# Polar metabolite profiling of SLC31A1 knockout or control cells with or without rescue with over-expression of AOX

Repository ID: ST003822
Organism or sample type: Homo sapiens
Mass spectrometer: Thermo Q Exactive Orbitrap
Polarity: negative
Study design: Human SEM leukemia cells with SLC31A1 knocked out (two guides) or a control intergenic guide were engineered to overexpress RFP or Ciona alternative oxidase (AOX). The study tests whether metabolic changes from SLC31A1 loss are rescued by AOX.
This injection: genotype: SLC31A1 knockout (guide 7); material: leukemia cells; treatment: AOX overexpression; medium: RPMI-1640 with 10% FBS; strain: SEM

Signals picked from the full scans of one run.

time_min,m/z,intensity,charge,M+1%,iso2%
7.83,341.074,1.3e5,-,-,-
7.83,231.032,9.8e4,-,-,-
7.83,85.009,9.0e4,-,-,-
7.83,290.070,7.1e4,-,-,-
7.85,349.040,1.3e6,1,12,-
7.85,397.063,8.8e4,-,-,-
7.85,201.052,1.1e6,-,-,-
7.85,219.051,8.9e5,-,-,-
7.85,515.035,4.8e5,1,16,-
7.85,369.086,3.0e5,1,9,-
7.85,290.057,2.8e5,-,-,-
7.85,293.069,2.2e5,-,-,-
7.85,407.084,2.0e5,-,-,-
7.85,394.009,1.7e5,-,-,-
7.85,359.084,1.6e5,-,-,-
7.85,275.022,1.3e5,-,-,-
7.85,449.008,1.1e5,-,-,-
7.85,248.047,9.9e4,-,-,-
7.85,378.076,9.8e4,-,-,-
7.85,275.998,9.7e4,-,-,-
7.85,412.110,8.8e4,-,-,-
7.85,381.105,7.4e4,-,-,-
7.85,238.979,7.0e4,-,-,-
7.88,135.023,1.4e6,-,-,-
7.88,185.009,1.2e6,-,-,-
7.88,263.058,8.4e5,1,3,-
7.88,211.002,5.4e5,-,-,-
7.88,249.042,4.1e5,-,-,-
7.88,276.987,3.4e5,-,-,-
7.88,229.987,2.6e5,-,-,-
7.88,260.992,2.1e5,-,-,-
7.88,325.058,1.8e5,-,-,-
7.88,459.100,1.5e5,-,-,-
7.88,275.013,1.2e5,-,-,-
7.88,343.068,8.6e4,-,-,-
7.88,230.987,8.6e4,-,-,-
7.88,383.029,8.4e4,-,-,-
7.88,370.064,8.2e4,-,-,-
7.90,339.075,1.5e6,1,14,-
7.90,341.019,1.3e6,1,16,-
7.90,228.994,1.1e6,-,-,-
7.90,155.000,8.6e5,-,-,-
7.90,162.968,7.0e5,-,-,-
7.90,338.078,5.9e5,-,-,-
7.90,292.068,4.6e5,-,-,-
7.90,135.012,4.6e5,-,-,-
7.90,354.069,3.9e5,-,-,-
7.90,487.040,3.8e5,-,-,-
7.90,195.811,2.8e5,-,-,-
7.90,418.996,2.7e5,-,-,-
7.90,351.056,2.5e5,-,-,-
7.90,373.062,2.4e5,-,-,-
7.90,371.030,2.1e5,1,11,-
7.90,197.055,2.0e5,-,-,-
7.90,347.062,1.6e5,-,-,-
7.90,331.088,1.5e5,-,-,-
7.90,352.070,1.3e5,-,-,-
7.90,323.026,1.3e5,-,-,-
7.90,245.078,1.1e5,-,-,-
7.90,322.001,1.1e5,-,-,-
7.90,318.987,9.3e4,-,-,-
7.92,281.058,4.1e5,-,-,-
7.93,323.009,3.3e5,-,-,-
7.93,101.004,1.7e5,-,-,-
7.93,405.087,1.5e5,-,-,-
7.93,428.096,1.5e5,-,-,-
7.93,357.068,1.4e5,-,-,-
7.93,383.084,1.3e5,-,-,-
7.93,455.116,1.3e5,-,-,-
7.93,241.036,1.2e5,-,-,-
7.93,273.061,9.6e4,-,-,-
7.95,229.997,1.2e5,-,-,-
7.95,71.014,1.5e6,-,-,-
7.95,313.024,1.3e6,1,10,-
7.95,310.067,8.8e5,-,-,-
7.95,316.991,7.2e5,1,16,-
7.95,189.041,4.4e5,-,-,-
7.95,343.035,3.0e5,-,-,-
7.95,295.013,2.7e5,1,12,-
7.95,459.046,2.6e5,1,15,-
7.95,391.002,1.8e5,1,14,-
7.95,247.027,1.3e5,-,-,-
7.95,387.057,1.3e5,-,-,-
7.95,375.058,1.3e5,-,-,-
7.97,321.047,8.4e5,-,-,-
7.97,431.051,1.5e5,-,-,-
7.98,226.013,8.7e5,1,2,-
7.98,197.808,5.0e5,-,-,-
7.98,350.976,4.0e5,-,-,-
7.98,403.556,2.4e5,-,-,-
7.98,229.959,1.5e5,-,-,-
7.98,294.084,1.4e5,-,-,-
7.98,322.994,1.3e5,-,-,-
7.98,436.082,1.3e5,-,-,-
7.98,285.038,1.2e5,-,-,-
8.00,273.073,4.4e5,-,-,-
8.00,177.041,1.5e6,-,-,-
8.00,73.029,2.2e5,-,-,-
8.00,327.048,2.1e5,-,-,-
8.00,365.073,1.7e5,-,-,-
8.00,326.073,1.2e5,-,-,-
8.03,351.094,3.5e5,-,-,-
8.03,228.000,3.2e5,-,-,-
8.03,200.020,3.1e5,-,-,-
8.03,343.052,3.1e5,-,-,-
8.03,449.075,2.7e5,-,-,-
8.03,248.974,2.4e5,-,-,-
8.03,374.082,1.9e5,-,-,-
8.03,437.073,1.8e5,-,-,-
8.03,315.057,1.8e5,-,-,-
8.03,284.054,1.7e5,-,-,-
8.03,497.024,1.6e5,-,-,-
8.03,391.065,1.6e5,-,-,-
8.03,241.036,1.4e5,-,-,-
8.05,118.051,1.1e6,-,-,-
8.05,214.997,9.9e5,-,-,-
8.05,149.045,9.9e5,-,-,-
8.05,210.983,6.2e5,-,-,-
8.05,83.014,5.2e5,-,-,-
8.05,158.994,4.3e5,-,-,-
8.05,361.078,3.5e5,-,-,-
8.05,196.986,3.4e5,-,-,-
8.05,437.106,3.3e5,-,-,-
8.05,377.035,2.1e5,-,-,-
8.05,230.067,2.1e5,-,-,-
8.05,359.025,1.7e5,-,-,-
8.05,483.112,1.7e5,-,-,-
8.05,423.006,1.7e5,-,-,-
8.05,404.044,1.7e5,-,-,-
8.05,441.035,1.5e5,-,-,-
8.05,342.045,1.4e5,-,-,-
8.05,339.058,1.4e5,-,-,-
8.05,343.068,1.3e5,-,-,-
8.05,353.090,1.2e5,-,-,-
8.08,134.989,5.7e5,-,-,-
8.08,395.064,4.0e5,-,-,-
8.08,192.040,3.6e5,-,-,-
8.08,375.999,2.7e5,-,-,-
8.08,331.029,2.4e5,-,-,-
8.08,124.988,2.3e5,-,-,-
8.08,317.051,1.8e5,-,-,-
8.08,237.062,1.7e5,-,-,-
8.08,461.075,1.6e5,-,-,-
8.08,325.042,1.4e5,-,-,-
8.08,293.087,1.3e5,-,-,-
8.08,244.986,1.2e5,-,-,-
8.10,362.042,9.5e5,-,-,-
8.10,288.041,5.2e5,-,-,-
8.10,390.036,4.2e5,-,-,-
8.10,365.054,1.5e6,1,18,-
8.10,336.058,1.3e6,-,-,-
8.10,154.015,9.6e5,-,-,-
8.10,323.043,9.4e5,-,-,-
8.10,345.028,7.3e5,1,16,-
8.10,140.983,6.2e5,-,-,-
8.10,285.025,4.5e5,1,6,-
8.10,371.047,4.2e5,1,5,-
8.10,228.010,4.0e5,-,-,-
8.10,292.087,3.6e5,-,-,-
8.10,405.067,3.5e5,-,-,-
8.10,364.058,3.5e5,-,-,-
8.10,379.070,3.3e5,-,-,-
8.10,469.030,3.2e5,-,-,-
8.10,379.033,3.1e5,-,-,-
8.10,358.040,3.0e5,-,-,-
8.10,305.033,2.3e5,-,-,-
8.10,222.992,1.8e5,-,-,-
8.10,409.045,1.8e5,-,-,-
8.10,251.078,1.5e5,-,-,-
8.10,479.085,1.5e5,-,-,-
8.10,401.056,1.5e5,-,-,-
8.10,405.029,1.5e5,-,-,-
8.10,321.064,1.5e5,-,-,-
8.10,318.035,1.4e5,-,-,-
8.10,295.013,1.3e5,-,-,-
8.10,308.982,1.1e5,-,-,-
8.13,130.023,9.0e5,-,-,-
8.13,235.046,7.0e5,-,-,-
8.13,88.988,5.4e5,-,-,-
8.13,112.986,5.0e5,-,-,-
8.13,218.031,4.0e5,-,-,-
8.13,334.059,3.8e5,-,-,-
8.13,323.080,3.8e5,1,30,57
8.13,86.001,3.4e5,-,-,-
8.13,305.016,3.1e5,-,-,-
8.13,144.002,3.0e5,-,-,-
8.13,348.057,2.9e5,-,-,-
8.13,316.036,2.3e5,-,-,-
8.13,506.981,2.2e5,-,-,-
8.13,319.067,2.2e5,-,-,-
8.13,86.025,1.8e5,-,-,-
8.13,344.031,1.8e5,-,-,-
8.13,349.059,1.6e5,-,-,-
8.13,255.063,1.5e5,-,-,-
8.13,312.066,1.4e5,-,-,-
8.13,378.037,1.3e5,-,-,-
8.13,353.009,1.3e5,-,-,-
8.13,350.056,1.3e5,-,-,-
8.13,329.052,1.2e5,-,-,-
8.13,357.031,1.1e5,-,-,-
8.13,401.084,1.1e5,-,-,-
8.15,160.025,1.5e6,-,-,-
8.15,373.079,8.4e5,-,-,-
8.15,317.033,7.3e5,-,-,-
8.15,182.010,5.1e5,-,-,-
8.15,299.022,2.2e5,-,-,-
8.15,276.988,1.6e5,-,-,-
8.15,258.985,1.6e5,-,-,-
8.15,406.071,1.2e5,-,-,-
8.15,227.202,1.2e5,-,-,-
8.15,438.088,9.9e4,-,-,-
8.18,100.040,6.7e5,-,-,-
8.18,320.063,3.9e5,-,-,-
8.18,135.056,2.7e5,-,-,-
8.18,166.015,2.2e5,-,-,-
8.18,245.078,2.1e5,-,-,-
8.18,403.062,1.9e5,-,-,-
8.18,419.085,1.8e5,-,-,-
8.18,84.009,1.6e5,-,-,-
8.18,276.073,1.5e5,-,-,-
8.18,515.089,1.2e5,-,-,-
8.18,290.087,9.7e4,-,-,-
8.18,324.047,9.6e4,-,-,-
8.18,453.090,9.2e4,-,-,-
8.18,397.100,9.0e4,-,-,-
8.18,286.057,8.7e4,-,-,-
8.18,273.042,7.6e4,-,-,-
8.20,139.985,1.4e6,-,-,-
8.20,155.000,1.1e6,-,-,-
8.20,257.031,2.4e5,-,-,-
8.20,228.000,2.1e5,-,-,-
8.20,393.068,2.0e5,-,-,-
8.20,322.048,1.9e5,-,-,-
8.20,546.958,1.7e5,-,-,-
8.20,469.083,1.6e5,-,-,-
8.20,333.063,1.6e5,-,-,-
8.20,382.064,1.5e5,-,-,-
8.20,421.080,1.5e5,-,-,-
8.20,321.083,1.4e5,-,-,-
8.20,247.995,1.4e5,-,-,-
8.20,326.073,1.2e5,-,-,-
8.20,390.049,1.2e5,-,-,-
8.20,304.039,1.1e5,-,-,-
8.20,433.062,1.0e5,-,-,-
8.20,404.089,9.8e4,-,-,-
8.20,317.065,9.6e4,-,-,-
8.20,465.101,9.2e4,-,-,-
8.20,275.013,9.0e4,-,-,-
8.22,363.094,2.3e5,-,-,-
8.23,305.052,1.2e6,-,-,-
8.23,253.057,3.9e5,-,-,-
8.23,206.031,3.6e5,-,-,-
8.23,172.025,3.3e5,-,-,-
8.23,175.044,2.8e5,-,-,-
8.23,133.014,2.6e5,-,-,-
8.23,319.067,2.5e5,-,-,-
8.23,291.052,1.9e5,-,-,-
8.23,199.025,1.7e5,-,-,-
8.23,350.042,1.7e5,-,-,-
8.23,333.027,1.5e5,-,-,-
8.23,405.085,1.5e5,-,-,-
8.23,361.058,1.3e5,-,-,-
8.23,318.036,1.3e5,-,-,-
8.23,367.089,1.2e5,-,-,-
8.23,418.996,1.0e5,-,-,-
8.23,382.965,9.6e4,-,-,-
8.23,258.062,9.5e4,-,-,-
8.23,295.013,9.3e4,-,-,-
8.23,346.060,8.8e4,-,-,-
8.23,521.115,8.2e4,-,-,-
8.23,378.050,8.2e4,-,-,-
8.23,229.959,8.0e4,-,-,-
8.25,145.062,8.1e5,-,-,-
8.25,201.041,5.9e5,-,-,-
8.25,139.023,3.6e5,-,-,-
8.25,153.031,3.6e5,-,-,-
8.25,98.025,2.7e5,-,-,-
8.25,124.988,1.9e5,-,-,-
8.25,229.036,1.8e5,-,-,-
8.25,250.029,1.7e5,-,-,-
8.25,487.095,1.7e5,-,-,-
8.25,349.040,1.6e5,-,-,-
8.25,361.041,1.4e5,-,-,-
8.25,341.074,1.0e5,-,-,-
8.25,353.037,1.0e5,-,-,-
8.25,420.082,1.0e5,-,-,-
8.25,352.071,9.8e4,-,-,-
8.25,318.066,9.0e4,-,-,-
8.25,397.100,8.8e4,-,-,-
8.25,598.046,7.9e4,-,-,-
8.25,359.063,7.8e4,-,-,-
8.25,413.094,7.5e4,-,-,-
8.25,406.045,7.4e4,-,-,-
8.25,466.086,7.3e4,-,-,-
8.27,257.982,5.4e5,1,14,-
8.27,351.038,4.7e5,-,-,-
8.28,179.020,3.4e5,-,-,-
8.28,267.072,2.1e5,-,-,-
8.28,170.018,1.5e5,-,-,-
8.28,495.080,1.2e5,-,-,-
8.28,380.066,1.0e5,-,-,-
8.28,563.106,1.0e5,-,-,-
8.28,246.062,9.8e4,-,-,-
8.28,247.094,9.4e4,-,-,-
8.28,250.065,9.2e4,-,-,-
8.28,401.084,9.1e4,-,-,-
8.28,357.031,9.0e4,-,-,-
8.28,325.066,8.3e4,-,-,-
8.28,413.020,7.9e4,-,-,-
8.28,561.971,7.8e4,-,-,-
8.28,225.041,7.6e4,-,-,-
8.30,151.004,1.1e6,-,-,-
8.30,163.018,4.8e5,-,-,-
8.30,353.054,4.8e5,-,-,-
8.30,341.019,4.3e5,-,-,-
8.30,148.994,3.9e5,-,-,-
8.30,187.025,2.7e5,-,-,-
8.30,141.019,2.6e5,-,-,-
8.30,127.999,2.6e5,-,-,-
8.30,171.103,2.1e5,-,-,-
8.30,162.970,1.8e5,-,-,-
8.30,319.031,1.7e5,1,31,94
8.30,325.042,1.7e5,-,-,-
8.30,157.087,1.6e5,-,-,-
8.30,116.983,1.5e5,-,-,-
8.30,171.139,1.5e5,-,-,-
8.30,477.069,1.5e5,-,-,-
8.30,366.075,1.4e5,-,-,-
8.30,463.110,1.2e5,-,-,-
8.30,219.176,1.2e5,-,-,-
8.30,105.008,1.2e5,-,-,-
8.30,458.041,1.0e5,-,-,-
8.30,446.991,9.1e4,-,-,-
8.30,378.074,9.0e4,-,-,-
8.30,465.070,8.8e4,-,-,-
8.30,563.950,8.4e4,-,-,-
8.30,461.075,8.3e4,-,-,-
8.30,431.065,7.3e4,-,-,-
8.33,135.036,6.8e5,-,-,-
8.33,106.996,4.4e5,-,-,-
8.33,213.982,4.4e5,-,-,-
8.33,234.062,3.7e5,-,-,-
8.33,163.031,3.4e5,-,-,-
8.33,351.075,2.9e5,-,-,-
8.33,381.050,2.5e5,-,-,-
8.33,467.084,1.8e5,-,-,-
8.33,183.030,1.7e5,-,-,-
8.33,159.030,1.7e5,-,-,-
8.33,593.101,1.5e5,-,-,-
8.33,158.994,1.5e5,-,-,-
8.33,90.028,1.5e5,-,-,-
8.33,138.986,1.5e5,-,-,-
8.33,259.986,1.3e5,-,-,-
8.33,356.056,1.2e5,-,-,-
8.33,459.100,1.2e5,-,-,-
8.33,125.007,1.1e5,-,-,-
8.33,375.076,1.1e5,-,-,-
8.33,239.004,1.1e5,-,-,-
8.33,213.041,1.0e5,-,-,-
8.33,198.986,1.0e5,-,-,-
8.33,404.045,9.8e4,-,-,-
8.33,334.090,9.6e4,-,-,-
8.33,242.177,8.3e4,-,-,-
8.33,252.034,7.5e4,-,-,-
8.33,378.998,7.5e4,-,-,-
8.33,579.104,7.3e4,-,-,-
8.35,135.025,5.4e5,-,-,-
8.35,201.052,4.9e5,-,-,-
8.35,123.009,3.0e5,-,-,-
8.35,155.035,2.5e5,-,-,-
8.35,263.089,2.4e5,-,-,-
8.35,116.035,2.2e5,-,-,-
8.35,215.056,1.9e5,-,-,-
8.35,166.999,1.8e5,-,-,-
8.35,189.041,1.7e5,-,-,-
8.35,112.004,1.1e5,-,-,-
8.35,407.064,1.1e5,-,-,-
8.38,237.062,9.0e5,1,12,-
8.38,327.058,4.9e5,-,-,-
8.38,125.024,3.5e5,-,-,-
8.38,137.025,2.5e5,-,-,-
8.38,115.040,2.0e5,-,-,-
8.38,177.004,1.4e5,-,-,-
8.38,163.080,1.3e5,-,-,-
8.38,280.029,1.1e5,-,-,-
8.38,277.944,1.1e5,-,-,-
8.38,141.031,8.5e4,-,-,-
8.38,251.077,8.4e4,-,-,-
8.38,350.079,7.0e4,-,-,-
8.38,244.023,7.0e4,-,-,-
8.40,200.020,1.4e5,-,-,-
8.40,229.997,9.5e4,-,-,-
8.40,497.095,8.0e4,-,-,-
8.40,280.984,7.5e4,-,-,-
8.40,381.031,7.1e4,-,-,-
8.43,371.020,8.0e5,1,15,-
8.43,231.062,6.2e5,-,-,-
8.43,255.992,3.8e5,-,-,-
8.43,308.099,3.0e5,1,12,-
8.43,193.036,2.8e5,-,-,-
